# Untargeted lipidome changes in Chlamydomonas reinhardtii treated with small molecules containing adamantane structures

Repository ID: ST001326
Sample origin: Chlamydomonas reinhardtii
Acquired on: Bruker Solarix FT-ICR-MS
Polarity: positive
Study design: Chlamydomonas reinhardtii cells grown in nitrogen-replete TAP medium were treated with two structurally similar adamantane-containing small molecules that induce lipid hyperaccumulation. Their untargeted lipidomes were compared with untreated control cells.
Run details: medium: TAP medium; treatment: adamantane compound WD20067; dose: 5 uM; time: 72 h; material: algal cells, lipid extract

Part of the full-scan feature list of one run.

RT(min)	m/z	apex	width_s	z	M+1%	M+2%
22.16	255.502	1.9e6	11	3	38	-
22.17	798.532	8.6e6	13	1	49	-
22.17	1515.820	7.3e6	7	-	-	-
22.17	1514.543	5.9e6	9	1	92	46
22.17	383.260	5.0e6	12	2	44	-
22.17	798.445	4.7e6	17	1	52	-
22.17	798.491	4.3e6	5	-	-	-
22.17	587.423	3.6e6	11	1	38	-
22.17	928.529	3.4e6	7	-	-	-
22.17	904.532	2.2e6	9	1	77	-
22.18	587.438	3.1e6	13	1	46	-
22.18	399.260	2.5e6	15	2	52	-
22.20	764.531	2.3e6	15	-	-	-
22.20	834.465	1.9e6	9	-	-	-
22.21	1508.943	3.7e6	11	1	83	-
22.21	800.548	3.2e6	22	1	63	-
22.21	799.564	3.0e6	5	-	-	-
22.23	767.556	3.2e6	7	-	-	-
22.23	792.500	2.8e6	5	-	-	-
22.24	647.846	2.8e6	5	-	-	-
22.24	648.316	2.0e6	7	-	-	-
22.24	647.378	2.0e6	4	2	101	-
22.24	761.455	1.9e6	5	-	-	-
22.25	792.528	7.6e6	5	1	22	-
22.25	799.509	2.5e6	11	-	-	-
22.25	1508.776	2.2e6	8	-	-	-
22.25	800.459	1.8e6	23	1	59	-
22.27	764.492	1.8e6	13	-	-	-
22.28	760.473	5.4e6	11	1	56	26
22.28	790.540	2.5e6	4	-	-	-
22.28	571.444	2.1e6	13	1	47	-
22.29	793.522	8.1e6	8	-	-	-
22.29	1932.180	5.4e6	33	-	-	-
22.29	760.383	3.4e6	12	1	43	19
22.29	571.430	2.6e6	11	1	41	-
22.29	793.565	2.1e6	8	-	-	-
22.29	648.200	1.9e6	6	-	-	-
22.30	647.731	2.5e6	5	-	-	-
22.30	647.264	2.0e6	5	-	-	-
22.31	647.817	2.9e6	7	-	-	-
22.31	647.349	2.2e6	9	-	-	-
22.33	396.268	1.9e6	9	-	-	-
22.34	760.436	4.5e6	5	-	-	-
22.34	800.519	2.5e6	8	1	65	-
22.36	784.489	2.7e6	7	-	-	-
22.36	1673.892	2.5e6	6	-	-	-
22.38	930.330	6.4e6	3	1	58	-
22.38	933.529	3.3e6	3	-	-	-
22.39	798.567	2.9e6	8	-	-	-
22.39	1672.995	2.8e6	13	1	111	-
22.40	798.540	2.4e6	7	-	-	-
22.40	1104.524	1.8e6	13	-	-	-
22.41	1923.887	3.0e6	33	-	-	-
22.41	800.582	2.6e6	9	-	-	-
22.43	793.516	4.2e6	4	-	-	-
22.44	1842.838	3.8e6	3	-	-	-
22.44	764.526	2.2e6	17	-	-	-
22.44	232.644	2.2e6	10	-	-	-
22.45	310.186	4.1e6	11	3	50	-
22.45	1842.431	2.5e6	11	1	115	71
22.46	792.511	6.6e6	4	-	-	-
22.46	727.485	2.6e6	4	-	-	-
22.47	310.200	4.3e6	9	3	41	-
22.47	911.353	3.2e6	14	-	-	-
22.47	454.725	3.2e6	10	2	75	-
22.47	1678.492	3.0e6	15	1	102	-
22.47	830.554	2.6e6	14	-	-	-
22.47	310.194	2.2e6	9	3	45	-
22.47	1675.011	2.0e6	16	1	68	59
22.47	232.648	2.0e6	8	-	-	-
22.48	1819.997	4.6e6	12	1	126	88
22.48	1820.789	2.8e6	7	-	-	-
22.48	1869.096	2.6e6	9	1	122	67
22.48	810.491	2.0e6	14	-	-	-
22.49	793.542	4.4e6	12	1	37	-
22.49	764.551	2.7e6	13	1	51	-
22.49	810.516	2.7e6	17	-	-	-
22.49	993.613	2.0e6	13	-	-	-
22.50	792.467	5.9e6	7	1	49	17
22.50	792.421	4.8e6	9	1	52	15
22.50	396.248	3.4e6	8	2	47	-
22.50	912.479	2.5e6	8	-	-	-
22.51	903.380	8.2e6	17	1	64	21
22.51	478.267	5.6e6	10	2	48	-
22.51	1705.045	4.2e6	11	1	97	67
22.51	1678.773	2.6e6	9	1	112	60
22.51	396.270	2.5e6	5	-	-	-
22.51	935.538	2.2e6	7	-	-	-
22.51	958.567	2.1e6	9	-	-	-
22.52	1679.915	6.2e6	9	1	59	32
22.52	830.540	3.6e6	7	-	-	-
22.52	1542.000	3.2e6	11	1	50	-
22.52	451.738	3.1e6	17	2	65	-
22.52	647.790	3.0e6	6	-	-	-
22.52	1195.673	2.5e6	3	-	-	-
22.52	1103.519	2.5e6	21	-	-	-
22.52	478.286	2.4e6	11	2	62	-
22.52	956.362	2.2e6	11	1	54	-
22.52	478.308	1.9e6	11	2	55	-
22.52	831.556	1.8e6	13	-	-	-
22.54	830.505	2.0e6	15	1	62	-
22.54	1749.035	1.9e6	10	1	101	-
22.54	1540.896	1.8e6	7	-	-	-
22.55	836.486	6.6e6	11	1	48	-
22.55	1196.775	4.0e6	13	1	35	-
22.55	1194.497	2.8e6	13	1	85	38
22.55	1194.620	2.3e6	11	-	-	-
22.56	836.454	4.9e6	11	-	-	-
22.56	767.572	4.9e6	11	-	-	-
22.56	1540.997	3.3e6	11	-	-	-
22.56	1944.730	2.9e6	22	-	-	-
22.56	383.298	2.5e6	6	-	-	-
22.56	771.438	2.1e6	11	-	-	-
22.58	792.538	4.6e6	4	-	-	-
22.58	836.398	4.5e6	12	1	47	17
22.58	1194.702	3.1e6	9	-	-	-
22.58	587.443	2.8e6	13	-	-	-
22.58	418.240	2.1e6	11	2	43	-
22.58	1195.625	1.9e6	12	1	42	-
22.59	807.552	5.2e6	13	1	54	-
22.59	726.460	4.5e6	10	-	-	-
22.59	1815.720	3.1e6	6	-	-	-
22.59	957.562	2.8e6	5	-	-	-
22.59	837.458	2.4e6	10	-	-	-
22.60	1517.900	4.7e6	5	-	-	-
22.60	1584.982	3.4e6	10	1	90	59
22.60	771.462	3.4e6	14	1	46	-
22.61	1515.794	6.1e6	3	-	-	-
22.61	255.503	3.6e6	12	3	37	-
22.61	771.485	3.2e6	18	-	-	-
22.61	807.480	3.0e6	13	1	60	-
22.61	1195.706	3.0e6	7	1	55	-
22.61	807.427	2.4e6	13	-	-	-
22.61	587.427	2.1e6	13	1	43	-
22.62	1655.812	7.4e6	11	1	102	83
22.62	1514.542	7.3e6	10	3	276	-
22.62	1515.546	7.0e6	10	3	261	-
22.62	383.254	5.1e6	10	-	-	-
22.62	911.501	4.9e6	27	-	-	-
22.62	1516.551	4.1e6	11	3	287	-
22.62	383.288	3.4e6	7	-	-	-
22.62	1519.840	2.7e6	11	-	-	-
22.62	587.457	2.4e6	14	1	46	-
22.62	255.513	2.3e6	7	3	31	-
22.62	995.576	2.1e6	17	-	-	-
22.62	191.630	1.9e6	11	-	-	-
22.64	383.265	8.6e6	4	2	40	-
22.64	1655.414	3.7e6	12	1	115	-
22.64	1655.678	3.0e6	6	1	133	-
22.64	1517.556	1.9e6	15	-	-	-
22.65	807.525	4.5e6	13	-	-	-
22.65	1519.935	3.5e6	14	1	92	62
22.65	834.581	2.7e6	11	1	47	-
22.65	647.809	2.6e6	4	-	-	-
22.65	647.342	2.2e6	4	-	-	-
22.66	1932.160	5.2e6	12	-	-	-
22.66	1632.961	2.0e6	16	1	111	-
22.67	1528.973	4.2e6	8	1	98	56
22.67	453.776	2.1e6	10	-	-	-
22.68	907.233	3.2e6	6	-	-	-
22.68	780.448	2.0e6	11	-	-	-
22.69	955.511	3.6e6	17	-	-	-
22.69	763.495	2.8e6	10	-	-	-
22.69	363.237	2.6e6	19	-	-	-
22.69	780.402	2.3e6	10	1	47	-
22.69	955.415	2.3e6	15	-	-	-
22.69	767.645	2.1e6	14	-	-	-
22.70	726.412	6.7e6	20	1	48	14
22.70	647.843	2.7e6	7	-	-	-
22.70	763.471	2.4e6	13	1	46	-
22.70	648.300	2.2e6	7	-	-	-
22.71	780.518	5.0e6	9	1	40	16
22.72	726.459	5.8e6	9	1	56	19
22.72	647.358	2.3e6	5	-	-	-
22.72	1669.397	2.1e6	9	1	117	82
22.74	1669.931	8.9e6	9	1	101	77
22.74	780.484	4.4e6	6	1	41	-
22.74	648.256	1.9e6	5	-	-	-
22.75	792.578	2.6e6	31	-	-	-
22.75	926.415	2.2e6	17	-	-	-
22.76	925.502	4.4e6	16	1	68	39
22.77	792.511	2.1e6	7	1	54	-
22.78	1932.145	5.3e6	9	-	-	-
22.78	1923.864	3.1e6	22	-	-	-
22.78	925.412	3.0e6	17	-	-	-
22.78	967.544	2.2e6	27	-	-	-
22.78	774.568	2.0e6	16	-	-	-
22.78	454.286	1.9e6	24	-	-	-
22.79	1928.000	4.3e6	22	-	-	-
22.79	454.752	2.9e6	39	-	-	-
22.79	752.529	2.7e6	15	1	52	-
22.80	752.504	2.5e6	13	1	50	-
22.80	455.217	1.9e6	31	2	32	-
22.81	992.576	2.7e6	35	-	-	-
22.81	773.500	2.4e6	13	-	-	-
22.82	302.503	3.4e6	28	3	56	-
22.82	810.569	2.2e6	15	-	-	-
22.82	773.458	2.1e6	12	1	63	-
22.84	907.282	7.9e6	32	1	78	45
22.84	809.541	3.7e6	13	1	40	-
